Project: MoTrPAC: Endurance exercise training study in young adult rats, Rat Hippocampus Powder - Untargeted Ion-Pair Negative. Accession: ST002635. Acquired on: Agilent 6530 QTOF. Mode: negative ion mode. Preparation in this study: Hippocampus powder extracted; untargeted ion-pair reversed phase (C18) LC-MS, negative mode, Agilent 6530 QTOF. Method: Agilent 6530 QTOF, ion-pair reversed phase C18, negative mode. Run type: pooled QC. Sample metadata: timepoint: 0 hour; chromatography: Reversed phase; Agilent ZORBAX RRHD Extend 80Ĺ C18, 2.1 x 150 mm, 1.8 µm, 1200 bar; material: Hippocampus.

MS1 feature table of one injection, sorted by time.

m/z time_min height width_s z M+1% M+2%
387.026 13.76 1.1e3 22 - - -
939.052 13.76 1.1e3 12 - - -
703.364 13.76 9.8e2 5 - - -
838.544 13.77 4.6e3 7 1 61 25
525.343 13.77 3.3e3 7 1 42 -
796.497 13.77 2.5e3 7 - - -
721.032 13.77 2.1e3 18 - - -
804.523 13.77 1.7e3 6 - - -
852.056 13.77 1.7e3 43 - - -
782.480 13.77 1.5e3 9 - - -
762.048 13.77 1.5e3 27 - - -
921.057 13.77 1.3e3 7 - - -
750.046 13.77 1.2e3 38 - - -
892.056 13.77 1.2e3 8 - - -
714.029 13.77 1.2e3 14 - - -
567.391 13.77 1.1e3 7 - - -
985.041 13.77 1.1e3 13 - - -
723.028 13.79 1.8e3 15 - - -
705.024 13.79 1.7e3 16 - - -
822.056 13.79 1.6e3 44 - - -
830.063 13.79 1.5e3 48 - - -
835.058 13.79 1.5e3 15 2 145 -
832.591 13.79 1.5e3 6 - - -
882.059 13.79 1.4e3 21 - - -
810.056 13.79 1.4e3 23 - - -
793.522 13.79 1.4e3 6 - - -
848.065 13.79 1.3e3 34 - - -
653.017 13.79 1.1e3 11 - - -
763.026 13.81 1.8e3 13 - - -
844.061 13.81 1.6e3 32 - - -
673.020 13.81 1.5e3 18 - - -
842.046 13.81 1.4e3 14 - - -
738.046 13.81 1.4e3 6 - - -
828.063 13.81 1.3e3 13 - - -
892.068 13.81 1.2e3 12 - - -
645.022 13.81 1.1e3 7 - - -
927.051 13.81 1.0e3 13 - - -
231.943 13.82 2.3e3 61 - - -
849.072 13.82 1.5e3 7 - - -
641.015 13.82 9.6e2 8 - - -
401.899 13.84 3.0e3 41 - - -
859.058 13.84 1.6e3 8 - - -
679.019 13.84 1.6e3 6 - - -
663.021 13.84 1.4e3 16 - - -
872.062 13.84 1.2e3 7 - - -
919.043 13.84 1.1e3 18 - - -
916.066 13.84 9.9e2 15 - - -
914.071 13.84 9.9e2 9 - - -
287.121 13.86 1.3e3 6 - - -
832.055 13.86 1.3e3 19 - - -
918.077 13.86 1.1e3 10 - - -
629.025 13.86 1.1e3 9 - - -
922.071 13.86 9.7e2 11 - - -
678.010 13.86 9.4e2 5 - - -
496.309 13.87 1.9e3 25 1 40 -
754.044 13.87 1.3e3 6 - - -
713.021 13.87 1.3e3 17 - - -
845.049 13.87 1.3e3 5 - - -
815.056 13.89 1.6e3 8 - - -
893.055 13.89 1.4e3 13 - - -
821.045 13.89 1.4e3 5 - - -
750.030 13.89 1.4e3 8 - - -
834.049 13.89 1.4e3 13 - - -
514.361 13.89 1.3e3 4 - - -
1117.046 13.89 1.2e3 12 - - -
1039.028 13.89 1.2e3 15 - - -
846.071 13.89 1.2e3 11 - - -
900.075 13.89 1.2e3 28 - - -
898.060 13.89 1.1e3 6 - - -
737.027 13.90 1.6e3 12 - - -
768.043 13.90 1.3e3 13 - - -
367.213 13.92 4.2e3 8 - - -
571.853 13.92 2.9e3 65 - - -
473.221 13.92 2.5e3 23 - - -
816.062 13.92 1.5e3 9 - - -
785.028 13.92 1.5e3 11 - - -
1093.063 13.92 1.2e3 6 - - -
720.037 13.92 9.4e2 9 - - -
741.033 13.94 1.6e3 11 - - -
864.068 13.94 1.1e3 7 - - -
556.984 13.94 9.5e2 17 - - -
887.063 13.94 9.4e2 10 - - -
1029.044 13.94 9.4e2 7 - - -
468.254 13.95 1.8e3 6 - - -
731.021 13.95 1.4e3 17 - - -
800.045 13.95 1.1e3 10 - - -
718.015 13.95 1.1e3 13 - - -
817.041 13.95 1.0e3 11 - - -
1007.033 13.95 9.5e2 11 - - -
411.249 13.97 3.6e3 4 - - -
1057.054 13.97 1.4e3 11 - - -
758.033 13.97 1.4e3 11 - - -
798.052 13.97 1.3e3 14 - - -
472.004 13.97 1.3e3 77 - - -
402.296 13.97 1.1e3 14 - - -
1165.046 13.97 1.1e3 18 - - -
751.044 13.97 1.1e3 9 - - -
989.049 13.97 1.0e3 13 - - -
911.763 13.99 4.1e3 45 - - -
1166.694 13.99 3.7e3 26 - - -
1067.040 13.99 1.6e3 11 - - -
861.042 13.99 1.3e3 8 - - -
993.042 13.99 1.3e3 20 - - -
1121.064 13.99 1.1e3 12 - - -
806.057 13.99 1.1e3 10 - - -
474.223 13.99 1.1e3 13 - - -
749.039 13.99 1.1e3 6 - - -
950.049 13.99 1.1e3 17 - - -
387.026 13.99 9.4e2 13 - - -
1053.042 14.00 1.6e3 11 - - -
971.037 14.00 1.1e3 12 - - -
1177.050 14.00 1.1e3 11 - - -
973.056 14.00 1.1e3 17 - - -
803.044 14.00 1.1e3 10 - - -
812.036 14.00 1.0e3 7 - - -
840.033 14.00 1.0e3 10 - - -
1081.717 14.02 4.0e3 29 - - -
1062.050 14.02 1.2e3 9 - - -
401.337 14.02 1.1e3 6 - - -
839.044 14.02 1.1e3 7 - - -
954.061 14.02 1.0e3 13 - - -
965.032 14.02 1.0e3 7 - - -
467.286 14.04 2.8e3 17 - - -
1185.055 14.04 2.0e3 10 - - -
1167.053 14.04 1.9e3 21 - - -
1111.051 14.04 1.6e3 18 - - -
1145.063 14.04 1.5e3 16 - - -
1091.044 14.04 1.5e3 11 - - -
1175.069 14.04 1.3e3 11 - - -
802.041 14.04 1.2e3 8 - - -
1027.048 14.04 1.0e3 5 - - -
1123.017 14.05 2.2e3 13 - - -
1075.040 14.05 1.4e3 14 - - -
830.034 14.05 1.3e3 7 - - -
772.058 14.05 1.3e3 8 - - -
1196.082 14.05 1.2e3 9 - - -
1021.041 14.05 1.2e3 14 - - -
1017.052 14.05 1.1e3 16 - - -
528.476 14.05 1.0e3 4 - - -
1079.050 14.07 1.6e3 12 - - -
1161.062 14.07 1.5e3 12 - - -
1047.049 14.07 1.3e3 7 - - -
908.069 14.07 1.2e3 6 - - -
1050.059 14.07 1.1e3 12 - - -
1184.072 14.07 1.1e3 5 - - -
1180.063 14.07 1.0e3 15 - - -
874.053 14.07 1.0e3 6 - - -
1118.075 14.07 1.0e3 9 - - -
1025.051 14.07 9.9e2 8 - - -
656.831 14.09 3.3e3 65 - - -
953.047 14.09 2.2e3 56 - - -
468.282 14.09 1.8e3 25 - - -
1191.062 14.09 1.6e3 10 - - -
1119.054 14.09 1.6e3 12 - - -
1194.063 14.09 1.5e3 8 - - -
1093.052 14.09 1.4e3 9 - - -
1107.048 14.09 1.4e3 11 - - -
1051.039 14.09 1.3e3 10 - - -
1037.044 14.09 1.3e3 10 - - -
1043.047 14.09 1.2e3 14 - - -
1035.052 14.09 1.2e3 17 - - -
1170.067 14.09 1.2e3 12 - - -
1005.038 14.09 1.2e3 18 - - -
1061.056 14.09 1.1e3 7 - - -
818.045 14.09 1.1e3 7 - - -
963.017 14.09 1.0e3 11 - - -
920.051 14.09 1.0e3 7 - - -
1048.066 14.09 1.0e3 5 - - -
882.067 14.09 9.4e2 4 - - -
741.808 14.10 4.3e3 58 - - -
1062.033 14.10 1.8e3 16 - - -
327.196 14.10 1.7e3 25 - - -
1171.060 14.10 1.7e3 12 - - -
1125.048 14.10 1.6e3 11 - - -
834.041 14.10 1.4e3 9 - - -
1150.074 14.10 1.2e3 8 - - -
1168.076 14.10 1.1e3 9 - - -
1112.055 14.10 1.1e3 11 - - -
1178.061 14.10 1.1e3 5 - - -
1089.043 14.12 1.9e3 16 - - -
1115.046 14.12 1.9e3 26 - - -
1181.046 14.12 1.8e3 20 - - -
1179.055 14.12 1.8e3 22 - - -
1135.052 14.12 1.7e3 21 1 89 105
1176.056 14.12 1.4e3 5 - - -
449.330 14.12 1.4e3 5 - - -
987.037 14.12 1.1e3 6 - - -
1011.032 14.12 1.0e3 12 - - -
1193.057 14.14 1.9e3 29 - - -
391.289 14.14 1.9e3 30 - - -
1061.039 14.14 1.7e3 7 - - -
407.265 14.14 1.7e3 18 - - -
1120.066 14.14 1.3e3 11 - - -
976.051 14.14 1.2e3 10 - - -
1001.034 14.14 1.2e3 10 - - -
1015.040 14.14 1.2e3 17 - - -
995.027 14.14 1.1e3 8 - - -
551.026 14.14 1.0e3 10 - - -
512.307 14.14 1.0e3 12 - - -
919.021 14.14 1.0e3 6 - - -
